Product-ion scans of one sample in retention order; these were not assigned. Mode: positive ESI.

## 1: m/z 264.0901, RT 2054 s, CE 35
248.9230, int 100

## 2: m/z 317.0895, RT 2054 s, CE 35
250.2578, int 4
262.2265, int 9
280.2750, int 63
281.2879, int 4
298.2579, int 100
299.3187, int 9

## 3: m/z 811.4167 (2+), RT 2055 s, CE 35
666.1120, int 12
680.0589, int 47
681.0430, int 11
722.7209, int 15
727.8318, int 4
736.5954, int 100
737.5558, int 17
788.1342, int 19
788.9622, int 4
793.6318, int 11
801.6701, int 6
1065.4832, int 9
1164.5293, int 17
1165.5223, int 11
1221.5415, int 7

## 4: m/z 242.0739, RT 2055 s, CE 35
138.1324, int 7
157.9729, int 29
167.9466, int 28
169.0718, int 13
170.1326, int 11
180.1108, int 23
194.1891, int 10
199.0850, int 15
201.0642, int 72
205.2230, int 19
206.1723, int 13
208.1903, int 9
212.0300, int 6
213.9580, int 29
223.2620, int 9
224.1186, int 100
225.1420, int 8
233.1961, int 19

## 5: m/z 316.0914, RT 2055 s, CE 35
261.1315, int 6
262.2834, int 4
270.2374, int 4
279.2530, int 6
280.2945, int 52
297.2677, int 32
298.3736, int 100
307.3283, int 5

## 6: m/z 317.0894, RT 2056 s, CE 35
242.2011, int 7
250.2328, int 5
260.9945, int 5
262.2213, int 6
280.2214, int 51
281.2978, int 8
298.3024, int 100
299.1948, int 12

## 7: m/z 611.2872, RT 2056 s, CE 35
195.0379, int 15
196.1288, int 8
236.1898, int 6
366.2579, int 10
368.1988, int 5
369.1946, int 12
397.3005, int 45
398.3012, int 99
399.2498, int 18
436.3304, int 8
437.2875, int 14
448.2361, int 46
449.2367, int 100
450.2961, int 20
578.2316, int 30
579.2653, int 8
592.5903, int 6
593.3642, int 8

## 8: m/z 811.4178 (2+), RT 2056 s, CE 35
666.0414, int 18
680.0904, int 76
681.0132, int 17
722.3779, int 9
723.0823, int 11
728.0367, int 9
736.3978, int 98
737.0989, int 100
788.0622, int 29
789.0140, int 8
793.2601, int 14
801.7471, int 11
1065.4524, int 13
1066.5597, int 8
1164.4496, int 23
1165.4946, int 18
1221.5002, int 8
1222.5681, int 9

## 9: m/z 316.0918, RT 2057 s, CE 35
250.2123, int 10
260.8914, int 14
272.0366, int 5
275.0519, int 6
280.2341, int 37
298.2686, int 100
301.3025, int 4

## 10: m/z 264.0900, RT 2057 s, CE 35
248.9863, int 100

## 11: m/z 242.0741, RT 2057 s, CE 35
81.0300, int 16
83.0393, int 8
88.0566, int 7
158.1636, int 8
159.0836, int 10
167.8319, int 11
181.1447, int 7
194.1003, int 10
198.0887, int 8
204.0458, int 41
206.0780, int 14
212.0263, int 10
214.0976, int 15
215.0435, int 18
223.9613, int 100
224.9536, int 16
225.9652, int 9
232.9907, int 36

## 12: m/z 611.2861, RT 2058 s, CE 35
195.0620, int 13
196.2059, int 8
236.1535, int 6
365.1970, int 6
366.2084, int 13
368.2051, int 7
369.2509, int 11
397.2401, int 46
398.3162, int 99
399.3365, int 20
436.2497, int 9
437.2019, int 15
448.2311, int 41
449.2480, int 100
450.2797, int 18
578.2851, int 30
579.3226, int 9
593.1921, int 7

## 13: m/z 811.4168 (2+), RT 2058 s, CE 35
666.1297, int 20
680.0626, int 64
680.9920, int 16
722.6937, int 17
727.7044, int 7
736.3078, int 78
737.0691, int 100
788.1507, int 27
793.1670, int 10
794.0881, int 6
994.4783, int 6
1065.5015, int 9
1066.5291, int 6
1164.5198, int 26
1165.5695, int 13
1166.5748, int 5
1221.5688, int 10
1222.5525, int 6

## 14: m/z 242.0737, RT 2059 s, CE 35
85.0019, int 23
150.0455, int 21
154.8628, int 10
165.9855, int 10
167.1605, int 15
171.1729, int 10
183.1560, int 14
185.1243, int 9
198.1367, int 13
200.8826, int 100
203.8784, int 54
205.1234, int 11
206.0015, int 30
213.2297, int 25
214.2466, int 15
218.8884, int 14
223.9599, int 53
234.2861, int 56

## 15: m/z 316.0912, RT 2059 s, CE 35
177.1974, int 5
202.1784, int 4
212.2330, int 12
242.1634, int 12
249.7843, int 5
252.3038, int 5
254.1182, int 4
260.9124, int 23
262.2927, int 6
269.9523, int 6
271.9651, int 8
273.0539, int 7
279.1241, int 5
288.1502, int 7
297.1857, int 19
298.3512, int 100
307.2285, int 12

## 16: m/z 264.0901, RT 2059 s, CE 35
248.9680, int 100

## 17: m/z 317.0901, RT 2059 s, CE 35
260.9312, int 4
262.1727, int 7
271.2172, int 8
272.9605, int 4
280.3306, int 47
281.3354, int 5
298.2894, int 100
299.3062, int 19

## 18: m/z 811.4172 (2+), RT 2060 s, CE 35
665.8685, int 8
666.5301, int 8
680.0953, int 46
681.0053, int 11
722.3075, int 7
723.0589, int 9
727.6528, int 5
736.5909, int 100
737.5586, int 19
788.1125, int 14
793.1551, int 7
801.7083, int 7
994.4451, int 5
1065.4795, int 9
1164.5145, int 16
1165.5627, int 10
1221.5740, int 7
1222.5874, int 4

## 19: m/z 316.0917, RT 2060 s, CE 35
143.1240, int 6
158.0379, int 7
194.1136, int 8
238.9655, int 7
250.2774, int 17
256.1754, int 7
261.0823, int 38
270.2944, int 12
273.0967, int 7
274.9021, int 13
280.3334, int 100
288.1104, int 12
288.7774, int 27
293.9964, int 10
297.2960, int 51
299.8525, int 12
307.0988, int 20
307.9710, int 31

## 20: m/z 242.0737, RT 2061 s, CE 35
83.0748, int 6
88.1250, int 21
130.0968, int 13
141.9101, int 8
168.0231, int 14
177.9955, int 7
190.0545, int 6
194.2096, int 12
199.1155, int 12
201.0335, int 49
204.1252, int 48
206.1912, int 7
207.9950, int 6
214.1209, int 35
218.8093, int 11
224.0954, int 100
225.9075, int 38
227.0730, int 17

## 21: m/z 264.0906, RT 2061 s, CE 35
235.9161, int 5
249.0362, int 100

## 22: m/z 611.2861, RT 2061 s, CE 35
195.1361, int 15
196.1439, int 7
236.1537, int 6
365.2505, int 7
366.2094, int 13
368.2598, int 8
369.2065, int 9
397.2301, int 45
398.2335, int 93
399.2214, int 18
436.3123, int 9
437.2700, int 13
448.1878, int 38
449.2041, int 100
450.2767, int 23
578.2803, int 32
579.2917, int 9
593.0748, int 6

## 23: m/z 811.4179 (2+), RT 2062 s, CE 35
665.7222, int 9
666.4916, int 15
680.0851, int 76
681.0200, int 15
722.5881, int 17
723.5494, int 6
727.8577, int 7
736.3041, int 81
737.0124, int 100
788.0992, int 25
789.1137, int 7
793.4151, int 14
801.6655, int 11
1065.4937, int 15
1164.5696, int 23
1165.5426, int 16
1221.5959, int 9
1222.6012, int 6

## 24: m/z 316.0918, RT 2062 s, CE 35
121.0327, int 7
133.1284, int 6
177.0174, int 5
190.9575, int 6
250.1824, int 13
256.2900, int 6
261.1981, int 26
270.2319, int 6
272.9604, int 15
274.0530, int 6
274.8741, int 15
280.3107, int 100
283.2629, int 7
286.1319, int 7
288.1964, int 13
288.9686, int 5
289.9641, int 6
300.2399, int 5

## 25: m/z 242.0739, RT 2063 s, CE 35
79.0941, int 14
111.9810, int 12
168.0349, int 15
173.8957, int 14
178.1714, int 21
197.9250, int 13
200.1045, int 42
200.8288, int 50
203.9104, int 24
206.1595, int 45
207.8829, int 12
208.9700, int 69
212.0060, int 9
214.0415, int 61
224.2777, int 100
226.1589, int 38
230.0339, int 28
233.2724, int 40

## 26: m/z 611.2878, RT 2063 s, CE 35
195.0922, int 15
196.0974, int 5
236.1439, int 6
365.2963, int 5
366.2583, int 10
368.2061, int 6
369.2008, int 10
397.2587, int 39
398.2747, int 100
399.2417, int 14
436.2072, int 6
437.1955, int 11
448.2502, int 44
449.2389, int 88
450.2122, int 16
578.2232, int 29
579.2077, int 7
593.2054, int 7

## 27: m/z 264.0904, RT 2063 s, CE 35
246.2847, int 4
248.9725, int 100

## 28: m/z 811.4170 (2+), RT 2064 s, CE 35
665.8105, int 8
666.5526, int 10
680.1004, int 51
681.0012, int 12
722.6522, int 16
727.6756, int 6
736.5988, int 100
737.4942, int 23
788.1354, int 19
789.1202, int 6
793.5906, int 8
801.7155, int 10
994.5364, int 5
1065.4705, int 6
1066.5718, int 6
1164.5107, int 18
1165.6267, int 13
1221.5378, int 7

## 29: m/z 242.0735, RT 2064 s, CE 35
137.1783, int 10
140.1283, int 9
157.1896, int 13
173.9867, int 21
177.9641, int 9
186.2018, int 16
198.0843, int 18
200.8420, int 100
203.9419, int 19
206.2114, int 12
208.1286, int 10
209.1120, int 37
211.1689, int 11
213.1203, int 19
219.0497, int 13
221.8611, int 12
229.9299, int 25
234.0195, int 16

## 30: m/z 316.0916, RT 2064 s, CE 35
262.2666, int 4
280.3173, int 61
298.3152, int 100

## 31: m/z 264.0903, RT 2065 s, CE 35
248.9954, int 100

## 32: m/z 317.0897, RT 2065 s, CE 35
263.2432, int 4
280.2226, int 57
281.2885, int 12
298.2916, int 100

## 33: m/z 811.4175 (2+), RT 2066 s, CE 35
665.8441, int 8
666.5895, int 8
680.1400, int 59
681.0181, int 8
722.6744, int 12
736.6118, int 100
737.4929, int 24
788.2374, int 19
793.4823, int 6
801.6492, int 6
802.3638, int 4
1065.4547, int 6
1066.4644, int 5
1164.4987, int 17
1165.5160, int 14
1221.6714, int 7
1222.6687, int 6

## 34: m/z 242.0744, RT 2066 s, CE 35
115.9895, int 21
136.0761, int 20
141.1269, int 14
157.9736, int 30
172.1775, int 15
175.9315, int 23
181.9712, int 20
190.1629, int 13
200.8127, int 100
203.9677, int 31
206.1433, int 40
209.1233, int 37
211.7632, int 23
212.9065, int 18
222.8219, int 23
224.1843, int 67
233.2402, int 24
234.8579, int 19

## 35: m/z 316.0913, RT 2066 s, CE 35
262.2986, int 5
280.3005, int 68
298.3197, int 100

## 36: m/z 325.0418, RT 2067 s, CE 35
268.1562, int 100
269.1379, int 18
279.1149, int 31
280.9326, int 5
307.1122, int 6

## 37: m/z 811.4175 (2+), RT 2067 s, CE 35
666.0626, int 20
680.0966, int 85
680.9780, int 15
722.6030, int 19
727.7209, int 8
736.3149, int 99
737.0332, int 100
737.9759, int 7
788.0615, int 31
789.0519, int 9
793.5378, int 10
801.5745, int 10
1065.5044, int 13
1066.5662, int 9
1164.4939, int 31
1165.4912, int 16
1221.5850, int 13
1222.6176, int 11

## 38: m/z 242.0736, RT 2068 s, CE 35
88.0512, int 15
143.1174, int 29
156.1115, int 15
158.1774, int 14
163.0606, int 12
186.0181, int 12
196.2329, int 14
199.9760, int 35
200.9223, int 100
204.0245, int 85
205.1014, int 19
206.0991, int 41
209.1383, int 73
211.8132, int 29
214.0473, int 17
215.2164, int 26
223.9575, int 85
225.2772, int 28

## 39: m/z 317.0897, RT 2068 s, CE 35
262.2711, int 5
263.3133, int 5
280.2636, int 61
298.2249, int 100
299.2306, int 20

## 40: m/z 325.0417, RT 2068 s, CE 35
268.1696, int 100
269.2831, int 12
279.0418, int 21

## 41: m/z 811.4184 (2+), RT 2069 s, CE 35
666.1282, int 19
680.0613, int 76
680.9661, int 13
722.6619, int 25
727.9621, int 8
736.3845, int 100
737.0522, int 82
788.1335, int 26
793.0679, int 11
793.9214, int 7
801.8249, int 8
994.4379, int 7
1065.4788, int 11
1066.5466, int 6
1164.5992, int 25
1165.5330, int 13
1221.5964, int 11
1222.6191, int 7

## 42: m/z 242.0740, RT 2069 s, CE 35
111.1004, int 13
152.0886, int 14
166.1857, int 30
181.2102, int 37
198.0977, int 26
198.8548, int 20
200.9859, int 38
201.8990, int 17
203.9208, int 21
205.1439, int 44
205.9371, int 26
208.9700, int 49
213.1418, int 17
214.1108, int 14
221.2227, int 28
224.1068, int 100
226.2789, int 37
235.0388, int 27

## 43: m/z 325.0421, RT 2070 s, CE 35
268.1241, int 100
269.1392, int 5
278.9536, int 7
309.0955, int 4

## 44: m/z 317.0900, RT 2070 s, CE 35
280.2666, int 69
298.2851, int 100
299.3698, int 19

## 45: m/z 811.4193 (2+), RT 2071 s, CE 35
665.8434, int 8
666.5435, int 7
680.1147, int 49
681.1050, int 8
722.3713, int 7
723.0773, int 6
736.5735, int 100
737.4313, int 19
787.8959, int 10
788.7083, int 10
793.5450, int 8
801.7104, int 6
1065.4772, int 7
1164.5597, int 14
1165.5865, int 10
1221.6467, int 6

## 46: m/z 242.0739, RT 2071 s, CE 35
112.1265, int 29
136.1372, int 24
163.8998, int 22
169.0634, int 27
171.0654, int 35
194.1015, int 40
199.1619, int 27
200.1366, int 35
200.9188, int 48
203.8723, int 38
206.1155, int 24
209.0347, int 37
214.0296, int 100
221.1039, int 59
221.9701, int 25
226.2327, int 48
232.8878, int 31
234.8713, int 38

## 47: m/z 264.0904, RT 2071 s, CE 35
246.2236, int 6
249.0204, int 100

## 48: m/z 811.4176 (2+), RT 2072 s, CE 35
665.7870, int 7
666.4909, int 8
680.1024, int 49
680.9658, int 9
722.6312, int 13
736.5773, int 100
737.4418, int 19
788.0983, int 20
789.0252, int 5
793.4980, int 9
1065.4980, int 8
1066.5359, int 5
1164.5784, int 16
1165.5780, int 9
1221.6053, int 6
1222.6184, int 5

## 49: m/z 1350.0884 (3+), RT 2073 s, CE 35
652.0569, int 15
765.1084, int 10
1132.7849, int 5
1198.8772, int 5
1476.1365, int 9
1476.8368, int 25
1633.2211, int 4
1641.8414, int 42
1642.5000, int 100
1698.7999, int 14

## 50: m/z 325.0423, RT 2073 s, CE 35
268.1382, int 100
269.1829, int 6
279.0656, int 9
309.0207, int 6

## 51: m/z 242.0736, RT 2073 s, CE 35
107.0282, int 10
145.1437, int 15
163.9283, int 28
166.1961, int 27
168.0863, int 38
194.1142, int 32
198.1015, int 17
199.8875, int 17
201.0215, int 48
204.0247, int 36
205.2219, int 15
206.0660, int 42
208.9630, int 58
213.2332, int 82
214.0903, int 19
224.1499, int 100
224.9343, int 13
234.1744, int 16

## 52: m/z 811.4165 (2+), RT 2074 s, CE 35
665.9172, int 8
666.6249, int 5
680.0861, int 47
681.0970, int 7
722.7104, int 11
727.7496, int 6
736.6054, int 100
737.4671, int 18
787.8189, int 10
788.4544, int 11
793.4827, int 7
802.0522, int 4
1065.4901, int 8
1066.5054, int 5
1164.5140, int 14
1165.5266, int 8
1221.5698, int 7
1222.6062, int 5

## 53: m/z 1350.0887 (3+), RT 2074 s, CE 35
652.0798, int 12
765.0872, int 8
1095.2777, int 7
1403.4868, int 7
1476.5421, int 25
1477.3138, int 7
1641.8441, int 37
1642.4934, int 100
1643.6447, int 4
1699.0364, int 8

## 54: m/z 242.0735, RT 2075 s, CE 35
135.0928, int 10
167.1849, int 10
169.1483, int 11
184.9657, int 12
190.1270, int 30
194.1285, int 29
200.9788, int 60
204.0221, int 38
209.0608, int 85
212.9887, int 24
214.2475, int 48
220.1505, int 9
220.8821, int 18
224.1848, int 100
226.1044, int 9
233.2894, int 19
233.9426, int 16
239.7402, int 12

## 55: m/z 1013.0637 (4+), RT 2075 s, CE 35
652.1233, int 13
765.0701, int 15
935.8705, int 7
984.6763, int 26
1064.2310, int 6
1095.1069, int 100
1095.9158, int 7
1113.9500, int 7
1132.8516, int 34
1187.1287, int 24
1188.1663, int 4
1199.0148, int 11

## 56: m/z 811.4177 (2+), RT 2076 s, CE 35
666.0983, int 14
679.7810, int 28
680.4977, int 33
722.5075, int 9
723.1590, int 5
727.8146, int 6
736.6102, int 100
737.4927, int 18
787.8790, int 12
788.5662, int 11
793.3093, int 9
801.7492, int 8
1065.5361, int 8
1164.5513, int 21
1165.5945, int 12
1166.7043, int 4
1221.5482, int 7

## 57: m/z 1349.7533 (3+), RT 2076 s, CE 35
489.0746, int 5
652.0249, int 10
765.0515, int 10
1403.0092, int 8
1476.6371, int 20
1641.8220, int 19
1642.4631, int 100
1698.3947, int 5
1699.0624, int 8

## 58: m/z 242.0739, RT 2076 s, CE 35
109.0119, int 13
144.0134, int 16
178.0853, int 12
187.9839, int 13
190.1724, int 22
194.1767, int 37
200.0833, int 34
201.0863, int 55
204.0851, int 47
206.1753, int 35
209.0476, int 100
211.9685, int 18
213.2121, int 26
214.1334, int 20
222.1583, int 17
223.1516, int 19
224.1988, int 95
225.2331, int 18

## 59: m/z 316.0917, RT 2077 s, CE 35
280.3202, int 61
298.2437, int 100

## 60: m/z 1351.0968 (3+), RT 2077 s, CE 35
652.1129, int 8
765.0344, int 5
1133.1317, int 4
1199.3033, int 7
1403.4518, int 6
1476.5363, int 7
1477.3207, int 14
1642.0302, int 12
1642.9175, int 100
1698.7740, int 5
1699.5775, int 8

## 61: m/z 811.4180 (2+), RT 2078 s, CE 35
665.8246, int 6
666.5427, int 8
680.1558, int 48
681.0599, int 9
722.3516, int 6
723.0973, int 7
736.5959, int 100
737.4970, int 16
787.8239, int 8
788.5397, int 13
793.1505, int 7
801.8759, int 7
1065.4795, int 8
1164.5087, int 16
1165.5323, int 12
1166.5242, int 5
1221.4539, int 8
1222.5554, int 5

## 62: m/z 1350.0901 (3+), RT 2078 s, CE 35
489.0059, int 6
652.0566, int 11
765.1307, int 9
1132.9156, int 8
1198.9722, int 9
1402.9547, int 5
1403.6639, int 6
1476.6068, int 30
1477.4445, int 8
1550.2709, int 5
1642.2288, int 100
1642.8612, int 59
1643.7195, int 4
1698.7546, int 9
1699.4500, int 8

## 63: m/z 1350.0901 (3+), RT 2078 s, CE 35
652.1031, int 20
1022.7939, int 7
1198.8523, int 19
1259.7961, int 15
1267.3291, int 5
1310.5137, int 52
1320.0887, int 23
1323.0508, int 9
1550.3856, int 13
1633.3304, int 5
1642.2528, int 100
1643.1649, int 17
1736.5116, int 6
1743.5018, int 11

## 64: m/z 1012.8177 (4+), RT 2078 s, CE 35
652.0598, int 17
765.0305, int 17
984.8387, int 20
1063.9285, int 4
1064.8302, int 8
1095.3186, int 100
1096.1354, int 5
1096.7727, int 4
1113.7993, int 5
1132.9607, int 30
1187.2612, int 23
1199.3328, int 5
1353.9635, int 4

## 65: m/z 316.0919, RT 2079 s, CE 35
263.3141, int 5
280.1713, int 53
298.2279, int 100

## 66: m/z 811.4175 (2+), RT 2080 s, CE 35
665.7986, int 6
666.5256, int 7
680.0902, int 50
681.0637, int 8
722.3477, int 7
723.0734, int 8
736.6026, int 100
737.5450, int 17
787.8508, int 10
788.6365, int 11
793.6083, int 8
801.7028, int 6
994.4920, int 4
1065.4891, int 7
1164.5378, int 18
1165.5186, int 9
1166.4802, int 4
1221.6277, int 7

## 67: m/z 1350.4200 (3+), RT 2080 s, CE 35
651.9234, int 13
765.1102, int 7
1095.0662, int 4
1132.5975, int 4
1199.2861, int 4
1403.0106, int 6
1476.5792, int 25
1641.8644, int 39
1642.5121, int 100
1698.7076, int 9

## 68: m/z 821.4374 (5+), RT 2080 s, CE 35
661.0418, int 26
699.5558, int 12
713.6606, int 47
748.8714, int 23
749.5220, int 24
755.9567, int 14
756.6317, int 13
849.9481, int 15
906.7104, int 15
988.1286, int 34
990.7530, int 27
1061.3833, int 41
1062.0918, int 48
1062.9513, int 14
1145.6918, int 100
1146.5385, int 31
1147.1643, int 13
1237.6997, int 13

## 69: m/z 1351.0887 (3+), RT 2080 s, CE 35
652.1578, int 8
765.1365, int 6
1199.0537, int 5
1403.4825, int 8
1476.5175, int 6
1477.2252, int 11
1477.8419, int 4
1641.9255, int 9
1642.8634, int 100
1699.5490, int 10

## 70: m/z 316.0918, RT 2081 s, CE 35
122.8623, int 6
199.1212, int 4
250.2773, int 7
261.0219, int 22
262.0906, int 6
273.0892, int 22
274.8322, int 8
279.1367, int 11
280.1898, int 49
286.2537, int 5
288.0345, int 6
295.0866, int 4
297.1364, int 9
298.2121, int 100
300.9490, int 6

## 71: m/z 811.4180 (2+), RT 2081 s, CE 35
665.8218, int 5
666.5549, int 6
680.0894, int 52
681.0120, int 10
722.6343, int 14
728.1646, int 4
736.6306, int 100
737.5740, int 16
788.0891, int 14
788.8769, int 5
793.1411, int 8
794.0161, int 7
801.7007, int 6
994.4365, int 4
1065.5225, int 8
1164.5405, int 14
1165.5692, int 10
1221.5664, int 6

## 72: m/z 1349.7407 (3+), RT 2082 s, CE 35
652.0229, int 8
765.2198, int 5
1132.9150, int 5
1198.8232, int 4
1402.6820, int 4
1403.3414, int 5
1476.5669, int 13
1642.2633, int 100
1698.8080, int 12

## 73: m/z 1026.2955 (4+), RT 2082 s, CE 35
790.0952, int 10
882.1549, int 10
902.8870, int 11
938.7001, int 23
964.5809, int 13
968.8549, int 44
988.2661, int 31
990.4326, int 34
991.1340, int 22
992.2637, int 23
992.9076, int 22
996.7300, int 55
997.3694, int 100
1064.2631, int 23
1113.8645, int 17
1198.9318, int 20
1199.6948, int 12
1353.6199, int 13

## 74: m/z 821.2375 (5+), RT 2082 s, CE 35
661.3960, int 21
713.6114, int 47
748.9079, int 35
749.6585, int 25
756.5237, int 29
849.8961, int 17
850.6348, int 20
906.7108, int 19
987.8591, int 34
988.8198, int 24
990.8889, int 27
1061.2190, int 43
1062.0458, int 76
1145.7859, int 100
1146.6317, int 42
1202.2173, int 16
1237.3103, int 18
1238.1040, int 17

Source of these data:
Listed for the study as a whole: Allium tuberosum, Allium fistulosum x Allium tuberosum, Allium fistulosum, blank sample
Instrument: LTQ-FT (Thermo Fisher Scientific)
Sample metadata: organism: Allium fistulosum; tissue: leaf; cultivar: Nissatonegi
Title: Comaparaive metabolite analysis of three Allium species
